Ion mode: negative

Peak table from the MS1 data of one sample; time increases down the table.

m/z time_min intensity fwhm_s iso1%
684.507 15.31 3.9e1 5 -
1000.553 15.31 2.0e1 3 -
200.857 15.31 3.6e1 6 -
793.609 15.31 3.5e1 10 -
407.269 15.31 3.3e1 5 -
113.925 15.31 2.9e1 16 -
339.195 15.31 1.4e1 5 -
153.874 15.31 1.4e1 2 -
859.616 15.32 1.7e1 9 -
497.329 15.32 1.7e1 4 -
795.615 15.33 2.3e1 5 -
468.314 15.33 1.6e1 6 -
527.428 15.33 1.6e1 4 -
871.647 15.34 1.8e1 6 -
176.827 15.34 1.7e1 4 -
885.665 15.35 4.8e1 18 -
481.329 15.35 4.4e1 7 -
208.823 15.35 2.4e1 5 -
466.338 15.35 2.3e1 5 -
958.610 15.35 1.8e1 3 -
570.416 15.35 1.3e1 4 -
569.396 15.36 2.9e1 6 -
1001.578 15.36 2.6e1 5 58
930.656 15.36 2.1e1 6 -
479.366 15.36 6.1e1 9 -
325.181 15.36 4.6e1 25 -
1029.533 15.36 3.9e1 8 36
793.623 15.36 3.3e1 5 -
889.688 15.36 3.2e1 3 -
480.379 15.36 2.8e1 8 -
308.747 15.36 2.3e1 7 -
174.829 15.37 4.7e1 17 -
467.316 15.37 3.1e1 3 -
871.665 15.37 2.9e1 3 -
458.323 15.37 2.2e1 5 -
686.515 15.37 1.9e1 9 -
767.636 15.37 1.6e1 5 -
161.864 15.37 1.2e1 6 -
917.686 15.38 4.1e1 9 -
395.271 15.38 3.9e1 4 -
905.667 15.38 3.3e1 5 -
425.277 15.38 3.2e1 8 -
495.109 15.38 2.2e1 4 -
485.276 15.39 5.3e1 5 44
452.327 15.39 1.9e1 4 -
114.932 15.39 1.9e1 8 -
482.340 15.39 1.4e1 8 -
457.316 15.40 3.8e1 8 -
494.109 15.41 5.9e1 9 -
697.512 15.41 4.2e1 7 -
575.537 15.41 1.5e1 4 -
451.327 15.42 5.2e1 3 -
1026.544 15.42 4.2e1 8 -
831.613 15.42 3.9e1 4 -
1030.536 15.42 2.5e1 7 -
221.841 15.42 1.4e1 4 -
395.261 15.42 5.2e1 6 -
160.843 15.42 4.1e1 6 -
629.438 15.42 2.1e1 4 -
1022.720 15.42 2.0e1 6 -
176.830 15.42 1.8e1 4 -
874.682 15.43 5.2e1 4 -
407.268 15.43 2.7e1 3 -
827.397 15.43 1.1e1 4 -
1027.523 15.44 4.8e1 6 -
885.664 15.45 5.0e1 5 -
1029.549 15.45 4.2e1 5 -
698.498 15.45 2.6e1 4 -
940.585 15.45 1.9e1 5 -
102.945 15.45 1.6e1 5 -
144.917 15.45 1.6e1 3 -
886.684 15.46 3.8e1 6 -
794.615 15.46 2.9e1 17 -
1013.547 15.46 1.4e1 4 -
492.112 15.47 6.3e1 13 -
628.446 15.47 6.1e1 10 -
922.447 15.47 1.8e1 5 -
599.439 15.47 3.0e1 5 -
933.679 15.47 2.3e1 9 -
164.837 15.47 2.0e1 10 -
846.624 15.48 3.0e1 5 -
199.803 15.48 2.6e1 3 -
113.926 15.48 2.4e1 8 -
905.697 15.49 4.2e1 8 -
793.600 15.49 4.0e1 7 -
996.574 15.49 1.8e1 5 -
406.266 15.50 6.4e1 4 -
495.324 15.50 2.9e1 5 -
795.611 15.50 2.6e1 7 -
114.937 15.50 2.0e1 4 -
930.670 15.50 1.9e1 6 -
117.925 15.51 6.4e1 71 -
200.855 15.52 3.5e1 11 -
707.549 15.52 1.7e1 6 -
453.336 15.52 1.6e1 4 -
941.669 15.52 1.4e1 7 -
451.326 15.53 5.7e1 3 -
481.332 15.53 5.2e1 11 -
136.889 15.53 4.5e1 13 -
832.621 15.53 2.9e1 8 -
321.221 15.53 2.3e1 10 -
669.504 15.53 6.4e1 4 -
958.600 15.53 2.4e1 8 -
144.920 15.53 2.0e1 12 -
277.141 15.53 1.6e1 7 -
917.689 15.54 5.0e1 5 -
1027.555 15.54 4.8e1 6 -
929.672 15.54 3.5e1 9 -
924.664 15.54 2.2e1 4 -
1031.531 15.54 2.1e1 4 -
127.870 15.54 1.3e1 5 -
197.807 15.55 5.4e1 11 -
699.503 15.55 3.6e1 8 -
990.555 15.55 3.4e1 4 74
495.103 15.55 3.3e1 6 -
944.692 15.55 2.2e1 6 -
655.505 15.56 2.3e1 4 -
234.816 15.56 1.8e1 8 -
495.114 15.57 2.6e1 6 -
956.590 15.57 2.4e1 4 -
900.693 15.57 2.2e1 3 -
294.184 15.57 2.1e1 6 -
1062.526 15.57 1.9e1 4 -
668.520 15.57 1.5e1 4 -
905.681 15.58 3.5e1 5 -
846.611 15.58 2.9e1 5 -
493.121 15.58 2.8e1 6 -
339.200 15.58 1.7e1 5 -
406.273 15.58 6.6e1 12 -
199.851 15.58 5.3e1 17 -
990.573 15.58 3.9e1 4 -
407.269 15.58 3.5e1 4 -
918.673 15.58 2.7e1 7 -
395.259 15.58 2.4e1 7 -
925.660 15.59 1.8e1 3 -
485.281 15.60 4.9e1 4 -
889.678 15.60 4.6e1 10 -
871.658 15.60 2.8e1 4 -
1030.548 15.60 2.8e1 3 -
1057.523 15.60 2.0e1 4 -
697.502 15.62 5.0e1 11 50
496.109 15.62 4.1e1 10 -
999.547 15.62 2.8e1 4 -
527.446 15.62 1.8e1 3 -
1001.595 15.62 1.7e1 3 -
495.321 15.63 3.5e1 4 -
628.430 15.63 2.6e1 5 -
443.308 15.63 1.8e1 5 -
934.668 15.63 1.7e1 3 -
481.327 15.64 5.1e1 5 -
466.348 15.64 2.4e1 4 -
709.561 15.64 2.0e1 4 -
1008.708 15.64 1.7e1 6 -
845.616 15.64 5.7e1 15 -
1029.542 15.64 5.0e1 5 -
831.620 15.64 4.8e1 8 -
905.692 15.64 4.0e1 3 -
425.277 15.64 3.9e1 5 -
998.575 15.64 2.6e1 3 -
467.319 15.65 6.0e1 11 -
685.508 15.65 4.6e1 7 -
925.247 15.65 1.8e1 3 -
523.361 15.65 1.3e1 3 -
996.591 15.66 2.4e1 5 -
956.598 15.66 2.4e1 4 -
456.133 15.66 1.6e1 6 -
199.848 15.67 4.5e1 9 -
900.664 15.67 3.4e1 3 -
993.578 15.67 2.9e1 4 -
199.802 15.68 4.2e1 5 -
216.853 15.68 3.0e1 4 -
575.527 15.68 2.1e1 3 -
325.184 15.69 3.4e1 3 -
934.634 15.69 1.9e1 4 -
123.901 15.69 1.4e1 4 -
294.184 15.69 1.1e1 3 -
697.497 15.69 5.1e1 8 -
999.584 15.69 2.2e1 4 -
409.269 15.69 1.2e1 5 -
481.334 15.70 6.9e1 15 -
899.667 15.70 6.0e1 6 -
200.853 15.70 4.3e1 6 -
913.673 15.70 3.1e1 4 -
118.902 15.70 1.8e1 6 -
861.623 15.70 1.6e1 6 -
1003.566 15.70 1.4e1 3 -
917.683 15.71 5.5e1 8 -
929.646 15.71 3.8e1 7 -
125.925 15.71 2.1e1 5 -
155.868 15.71 1.6e1 3 -
846.614 15.72 3.4e1 4 -
714.502 15.72 1.7e1 4 -
778.453 15.72 1.5e1 4 -
924.663 15.73 3.3e1 4 -
739.486 15.73 1.6e1 4 -
832.632 15.74 4.1e1 11 -
795.609 15.74 3.2e1 7 -
713.188 15.74 2.2e1 5 -
135.899 15.74 1.5e1 5 -
200.857 15.75 4.2e1 12 -
